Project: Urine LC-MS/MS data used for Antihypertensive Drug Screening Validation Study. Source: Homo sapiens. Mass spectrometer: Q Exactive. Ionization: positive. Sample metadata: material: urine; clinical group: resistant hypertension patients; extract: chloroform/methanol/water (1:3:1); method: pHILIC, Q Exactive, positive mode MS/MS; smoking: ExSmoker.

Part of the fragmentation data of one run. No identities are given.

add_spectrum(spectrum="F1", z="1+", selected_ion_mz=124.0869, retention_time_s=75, ms2={124.0866: 999, 83.0607: 102, 96.0443: 71, 88.9274: 45})

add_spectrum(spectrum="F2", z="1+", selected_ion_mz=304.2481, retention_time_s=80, ms2={111.1164: 999, 69.0700: 833, 199.1687: 122, 55.0547: 113, 53.0023: 59, 83.0851: 34, 71.0492: 22})

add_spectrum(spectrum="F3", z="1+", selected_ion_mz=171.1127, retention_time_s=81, ms2={125.1076: 999, 171.1133: 693, 72.0445: 243, 89.0707: 129, 100.1125: 101, 55.0543: 97, 57.0574: 91, 84.0810: 79, 108.0815: 37, 83.0851: 26, 154.0867: 25, 110.0838: 20})

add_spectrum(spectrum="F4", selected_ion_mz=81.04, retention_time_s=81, ms2={54.0343: 999, 53.9977: 405, 74.0420: 25})

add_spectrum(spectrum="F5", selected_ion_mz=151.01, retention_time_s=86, ms2={127.9956: 999, 64.9273: 599, 151.0113: 252, 89.0595: 205, 125.9802: 57})

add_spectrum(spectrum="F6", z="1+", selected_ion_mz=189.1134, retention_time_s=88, ms2={107.0601: 999, 189.1125: 694, 148.0866: 419, 66.0340: 371, 62.9819: 86, 123.9649: 64, 96.1131: 55, 122.1048: 47})

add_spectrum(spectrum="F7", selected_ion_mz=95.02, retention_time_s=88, ms2={53.9978: 999, 54.0343: 839, 68.0496: 90, 67.0294: 21})

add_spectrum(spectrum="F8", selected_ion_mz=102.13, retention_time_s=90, ms2={102.1281: 999, 61.0398: 394, 58.0655: 228, 74.0964: 218, 57.0447: 59})

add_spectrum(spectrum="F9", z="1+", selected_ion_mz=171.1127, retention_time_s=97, ms2={125.1077: 999, 171.1134: 789, 72.0445: 237, 89.0706: 125, 57.0574: 109, 55.0543: 97, 84.0803: 91, 100.1115: 83, 108.0805: 65, 126.0917: 22, 83.0851: 20})

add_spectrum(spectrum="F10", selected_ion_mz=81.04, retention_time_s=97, ms2={54.0343: 999, 53.9977: 341})

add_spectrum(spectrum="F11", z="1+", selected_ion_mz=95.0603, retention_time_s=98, ms2={53.9978: 999, 54.0343: 631, 95.0602: 380, 68.0497: 74})

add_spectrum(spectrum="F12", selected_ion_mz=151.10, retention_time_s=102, ms2={127.9957: 999, 64.9275: 401, 89.0596: 224, 139.9692: 50, 137.9126: 47})

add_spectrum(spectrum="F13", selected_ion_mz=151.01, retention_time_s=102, ms2={127.9955: 999, 64.9273: 370, 89.0596: 196, 151.0114: 103, 109.9853: 53, 125.9803: 52, 139.8232: 52, 91.0552: 49, 65.0317: 43})

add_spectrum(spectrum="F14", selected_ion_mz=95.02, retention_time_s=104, ms2={53.9978: 999, 54.0343: 660, 68.0496: 34, 67.0294: 23})

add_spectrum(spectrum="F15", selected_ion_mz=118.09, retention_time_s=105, ms2={58.0652: 999, 59.0730: 584, 80.8692: 100, 78.9932: 99})

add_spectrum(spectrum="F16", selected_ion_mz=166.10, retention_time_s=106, ms2={124.0866: 999, 166.0975: 173, 73.0650: 121, 83.0600: 74, 149.0713: 41})

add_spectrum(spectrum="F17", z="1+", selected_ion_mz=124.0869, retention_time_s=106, ms2={124.0865: 999, 83.0607: 222, 81.9688: 45})

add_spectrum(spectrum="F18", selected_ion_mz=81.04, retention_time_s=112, ms2={54.0343: 999, 53.9978: 472, 60.9674: 25})

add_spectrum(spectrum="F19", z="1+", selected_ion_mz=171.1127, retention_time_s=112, ms2={125.1078: 999, 171.1135: 786, 72.0446: 235, 89.0708: 123, 55.0543: 109, 57.0574: 102, 100.1115: 102, 108.0805: 92, 84.0803: 70, 83.0851: 35, 126.0917: 26, 154.0867: 21, 110.0838: 20})

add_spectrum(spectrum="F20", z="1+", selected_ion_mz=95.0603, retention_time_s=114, ms2={53.9978: 999, 54.0343: 727, 95.0601: 352, 68.0497: 76})

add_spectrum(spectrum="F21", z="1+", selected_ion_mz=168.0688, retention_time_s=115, ms2={168.0680: 999, 123.0110: 181, 58.0653: 156, 89.0596: 82, 95.0601: 65, 59.0494: 24, 53.0027: 21, 102.8574: 18})

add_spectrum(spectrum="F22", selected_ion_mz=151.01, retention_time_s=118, ms2={127.9956: 999, 64.9275: 621, 151.0114: 210, 89.0596: 119, 66.9883: 50, 57.8892: 40})

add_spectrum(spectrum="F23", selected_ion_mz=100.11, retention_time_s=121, ms2={83.0852: 999, 55.0543: 770, 100.1115: 715, 70.9057: 145})

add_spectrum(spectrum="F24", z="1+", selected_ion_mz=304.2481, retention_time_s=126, ms2={111.1163: 999, 69.0700: 756, 55.0547: 151, 199.1686: 132, 53.0026: 55, 71.0492: 20})

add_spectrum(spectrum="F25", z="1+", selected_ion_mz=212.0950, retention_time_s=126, ms2={212.0958: 999, 58.0652: 192, 72.0806: 131, 123.0107: 128, 90.0914: 106, 168.0679: 49, 88.0754: 40, 53.0024: 32, 59.0493: 28, 171.1134: 19, 70.0649: 19, 141.0226: 8, 89.0595: 5})

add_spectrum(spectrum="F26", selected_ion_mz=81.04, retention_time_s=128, ms2={54.0342: 999, 53.9977: 332})

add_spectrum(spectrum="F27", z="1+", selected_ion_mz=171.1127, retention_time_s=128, ms2={125.1076: 999, 171.1132: 723, 72.0446: 216, 84.0810: 110, 89.0709: 108, 57.0575: 104, 108.0804: 85, 100.1115: 79, 55.0547: 77, 83.0858: 57, 154.0867: 27, 114.0911: 21})

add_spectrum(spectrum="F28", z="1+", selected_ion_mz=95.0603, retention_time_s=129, ms2={53.9978: 999, 54.0343: 817, 95.0601: 407, 68.0496: 41})

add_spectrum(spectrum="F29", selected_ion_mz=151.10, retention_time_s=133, ms2={127.9957: 999, 64.9276: 477, 89.0596: 158, 123.9649: 120, 58.9436: 49})

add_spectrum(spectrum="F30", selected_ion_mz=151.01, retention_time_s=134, ms2={127.9959: 999, 64.9275: 567, 89.0596: 253, 151.0114: 77, 83.9692: 48, 63.9962: 48})

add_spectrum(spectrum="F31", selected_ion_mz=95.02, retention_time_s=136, ms2={53.9978: 999, 54.0343: 773, 68.0496: 44, 67.0294: 30})

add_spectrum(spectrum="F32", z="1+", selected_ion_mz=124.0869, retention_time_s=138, ms2={124.0868: 999, 83.0600: 255, 74.0420: 40})

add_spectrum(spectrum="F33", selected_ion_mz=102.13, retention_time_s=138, ms2={102.1272: 999, 61.0398: 443, 74.0964: 229, 58.0651: 172, 91.0527: 29})

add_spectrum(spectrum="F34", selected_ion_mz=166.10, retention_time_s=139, ms2={124.0868: 999, 83.0600: 134, 166.0974: 133, 73.0650: 106, 64.0132: 27})

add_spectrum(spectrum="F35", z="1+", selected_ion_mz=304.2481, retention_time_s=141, ms2={111.1165: 999, 69.0701: 752, 55.0544: 106, 199.1690: 97, 53.0023: 49})

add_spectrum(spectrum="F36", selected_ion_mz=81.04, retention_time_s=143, ms2={54.0340: 999, 53.9978: 348})

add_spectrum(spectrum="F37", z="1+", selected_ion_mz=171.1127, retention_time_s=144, ms2={125.1076: 999, 171.1133: 723, 72.0445: 270, 89.0707: 125, 55.0543: 103, 108.0805: 97, 57.0574: 91, 100.1125: 74, 84.0803: 67, 83.0858: 29, 110.0839: 21})

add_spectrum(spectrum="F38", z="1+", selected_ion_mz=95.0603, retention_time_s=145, ms2={53.9978: 999, 54.0343: 661, 95.0601: 285, 68.0497: 37})

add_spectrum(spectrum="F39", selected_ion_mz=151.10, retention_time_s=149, ms2={127.9955: 999, 64.9274: 550, 89.0595: 136, 123.9648: 100, 143.0244: 61, 67.0716: 50})

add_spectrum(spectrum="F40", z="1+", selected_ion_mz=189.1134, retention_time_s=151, ms2={107.0603: 999, 189.1127: 798, 66.0340: 594, 148.0865: 381, 62.9819: 324, 123.9648: 87, 64.9274: 50})

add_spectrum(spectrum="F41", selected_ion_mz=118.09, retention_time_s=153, ms2={58.0652: 999, 59.0730: 621, 74.8935: 82})

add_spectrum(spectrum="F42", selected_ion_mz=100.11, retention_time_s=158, ms2={83.0858: 999, 55.0547: 831, 100.1125: 696, 58.0290: 207, 82.0652: 198})

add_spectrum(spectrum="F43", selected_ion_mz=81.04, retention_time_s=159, ms2={54.0343: 999, 53.9978: 403})

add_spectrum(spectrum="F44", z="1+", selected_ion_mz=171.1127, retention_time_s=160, ms2={125.1075: 999, 171.1131: 798, 72.0445: 277, 89.0708: 145, 55.0546: 120, 57.0578: 110, 84.0810: 77, 100.1125: 72, 108.0805: 41, 83.0858: 40, 154.0867: 21})

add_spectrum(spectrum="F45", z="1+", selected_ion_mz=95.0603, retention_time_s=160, ms2={53.9978: 999, 54.0343: 676, 95.0601: 307, 68.0496: 85})

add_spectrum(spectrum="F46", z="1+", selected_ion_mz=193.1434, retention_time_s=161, ms2={59.0494: 999, 121.9664: 357, 144.9829: 195, 123.9648: 156, 146.9804: 57, 193.1425: 53, 168.0699: 52, 117.0906: 44, 114.0656: 43, 171.1134: 42, 189.1152: 29, 151.0976: 28, 179.1429: 24, 79.9107: 24, 57.0340: 23, 64.0098: 21})

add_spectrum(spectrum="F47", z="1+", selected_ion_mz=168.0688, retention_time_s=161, ms2={168.0679: 999, 123.0107: 175, 58.0653: 158, 89.0595: 89, 95.0600: 77, 59.0493: 30, 53.0023: 24, 151.0958: 23, 75.9527: 15, 67.9592: 14})

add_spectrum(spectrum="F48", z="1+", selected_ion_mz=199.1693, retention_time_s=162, ms2={69.0701: 999, 111.1164: 752, 55.0547: 159, 53.0023: 120, 158.1530: 60, 74.0964: 31, 181.8779: 29, 83.0858: 26})

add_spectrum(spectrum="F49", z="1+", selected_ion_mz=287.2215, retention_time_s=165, ms2={111.1163: 999, 69.0700: 862, 55.0547: 101, 259.1630: 67})

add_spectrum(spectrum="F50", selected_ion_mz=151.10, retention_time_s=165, ms2={127.9956: 999, 64.9274: 551, 89.0595: 101, 123.9649: 90, 66.9052: 54, 80.0736: 54})

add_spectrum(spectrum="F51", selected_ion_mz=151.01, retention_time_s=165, ms2={127.9955: 999, 64.9275: 557, 89.0595: 276, 151.0114: 274, 101.0704: 55})

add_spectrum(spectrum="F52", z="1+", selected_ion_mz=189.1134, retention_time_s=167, ms2={107.0606: 999, 189.1122: 817, 66.0340: 518, 148.0865: 492, 62.9819: 400, 64.9274: 128, 106.9050: 90, 178.1420: 67})

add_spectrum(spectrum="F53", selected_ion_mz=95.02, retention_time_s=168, ms2={53.9978: 999, 54.0344: 595, 68.0492: 26})

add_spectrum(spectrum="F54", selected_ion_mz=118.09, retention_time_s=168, ms2={58.0656: 999, 59.0730: 415, 112.9815: 90})

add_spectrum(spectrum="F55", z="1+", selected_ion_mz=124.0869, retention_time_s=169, ms2={124.0866: 999, 83.0600: 170, 53.9871: 31})

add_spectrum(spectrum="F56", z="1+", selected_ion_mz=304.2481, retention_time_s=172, ms2={111.1165: 999, 69.0700: 658, 199.1681: 108, 55.0544: 99, 53.0024: 61, 91.0544: 41})

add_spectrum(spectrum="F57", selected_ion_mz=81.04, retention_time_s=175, ms2={54.0343: 999, 53.9977: 351})

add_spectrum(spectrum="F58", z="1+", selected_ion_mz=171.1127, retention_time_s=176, ms2={125.1076: 999, 171.1131: 823, 72.0444: 268, 55.0543: 115, 89.0707: 112, 100.1125: 99, 84.0810: 89, 57.0578: 87, 108.0805: 75, 83.0851: 37, 112.0758: 32, 114.0912: 25})

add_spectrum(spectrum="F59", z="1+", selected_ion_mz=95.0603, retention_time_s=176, ms2={53.9978: 999, 54.0343: 673, 95.0601: 260, 67.0294: 36, 68.0497: 34})

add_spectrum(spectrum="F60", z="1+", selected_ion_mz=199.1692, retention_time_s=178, ms2={69.0700: 999, 111.1165: 623, 55.0547: 109, 53.0027: 56, 158.1531: 56, 71.0492: 35, 74.0964: 28, 57.0700: 26, 158.0814: 24, 141.9951: 23, 137.1416: 22, 189.9121: 21})

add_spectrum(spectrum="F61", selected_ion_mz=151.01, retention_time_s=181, ms2={127.9955: 999, 64.9274: 560, 89.0596: 122, 151.0114: 88, 81.0447: 57})

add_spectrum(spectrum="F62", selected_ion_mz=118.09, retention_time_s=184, ms2={118.0861: 999, 58.0652: 422, 59.0731: 212, 79.9250: 31})

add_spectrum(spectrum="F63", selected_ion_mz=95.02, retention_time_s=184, ms2={53.9978: 999, 54.0343: 721, 67.0289: 40, 68.0497: 27})
